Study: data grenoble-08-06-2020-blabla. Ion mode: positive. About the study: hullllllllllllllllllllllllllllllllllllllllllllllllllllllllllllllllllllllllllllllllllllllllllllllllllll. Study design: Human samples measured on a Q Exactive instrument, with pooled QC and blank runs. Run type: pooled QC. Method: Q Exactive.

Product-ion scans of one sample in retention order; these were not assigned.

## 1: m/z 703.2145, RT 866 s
60.0817 9
71.0737 3
73.0476 4
86.0971 36
87.1004 5
91.0580 11
104.1075 3
125.0002 25
184.0736 100
185.0772 14
225.0432 4
285.0100 4
299.0619 3
371.1007 3
372.1022 3
446.1206 3

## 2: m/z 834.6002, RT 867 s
57.0708 4
60.0816 8
67.0550 4
71.0738 8
81.0707 3
86.0971 52
95.0859 3
125.0001 23
146.9819 21
184.0736 87
834.5971 100

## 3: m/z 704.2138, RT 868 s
60.0817 9
71.0738 3
73.0477 9
86.0972 39
87.1004 5
91.0581 24
104.1075 3
114.0738 7
125.0002 27
167.0557 5
184.0737 100
185.0771 14
186.0782 6
223.0640 5
225.0429 9
285.0081 6
287.0073 4
299.0604 7
301.0597 4
359.0284 3
371.1015 8
372.1029 4
373.0997 7
447.1187 7
669.1758 3
704.2131 6

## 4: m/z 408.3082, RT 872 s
81.0192 55
94.0268 23
96.9529 4
108.0420 4
122.0579 4
136.0735 5
150.0894 7
164.1044 8
178.1206 6
180.0986 4
184.0734 4
192.1353 6
195.1224 3
206.1515 7
220.1676 10
221.1745 39
222.1828 7
236.1618 45
236.1830 4
248.1618 4
249.1694 4
250.1776 100
266.1725 28
278.2082 4
362.3032 21
406.2940 13
408.3070 8

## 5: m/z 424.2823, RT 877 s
62.9674 5
68.8911 8
96.9929 19
110.0002 6
158.1841 5
181.8424 6
222.1253 12
237.1486 19
243.1619 6
252.1357 100
265.1411 9
266.1516 32
269.1387 10
282.1455 6
310.1406 6
424.2844 35

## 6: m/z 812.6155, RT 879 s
60.0816 9
71.0737 5
86.0970 49
98.9846 4
104.1073 3
125.0000 27
146.9817 5
184.0734 100
185.0769 3
812.6121 65

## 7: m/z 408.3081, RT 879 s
81.0191 69
86.0969 7
94.0268 32
108.0423 7
124.9991 8
136.0734 9
150.0890 8
178.1201 10
184.0732 11
206.1521 8
220.1667 13
221.1753 43
222.1835 7
236.1619 76
236.1842 10
250.1774 100
266.1725 36
362.3013 28
408.3114 7

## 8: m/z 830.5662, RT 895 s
55.0551 2
56.0501 1
57.0707 5
67.0549 5
69.0706 2
71.0736 5
71.0862 3
79.0549 3
81.0705 4
83.0862 2
85.1019 1
86.0970 24
91.0548 5
93.0703 2
95.0860 4
97.1014 1
105.0701 2
107.0858 1
109.1014 2
117.0703 1
119.0858 2
131.0858 2
133.1011 1
146.9817 30
184.0730 1
647.5010 3
771.4902 1
830.5650 100

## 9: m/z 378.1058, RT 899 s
84.0585 1
84.0638 1
92.9431 1
96.9537 1
145.0496 2
188.0313 8
195.9960 1
199.0470 2
200.0315 2
211.0832 1
226.0715 1
229.0966 3
251.0784 16
257.0911 3
265.0948 1
266.7685 1
271.1070 2
279.0740 13
293.0890 5
294.0971 5
299.1022 3
306.0977 3
307.1050 4
310.0912 10
321.0840 31
322.0919 19
323.0989 3
336.0949 3
337.1145 2
338.0866 15
350.1086 3
362.1113 2
378.1055 100

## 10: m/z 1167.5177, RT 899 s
209.1072 8
210.1146 4
225.1019 4
237.1019 6
238.1096 7
253.1334 4
269.1281 9
297.1230 95
299.1386 16
583.2546 100
1167.5166 18

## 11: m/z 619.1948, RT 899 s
305.0898 1
307.0839 8
323.0785 2
333.0634 2
335.0782 2
351.0737 30
575.2057 12
619.1945 100

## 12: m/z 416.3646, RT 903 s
95.0861 3
107.0495 3
122.0727 5
123.0807 6
150.0676 19
151.0753 89
152.0831 7
164.0826 3
191.1067 18
416.3641 100
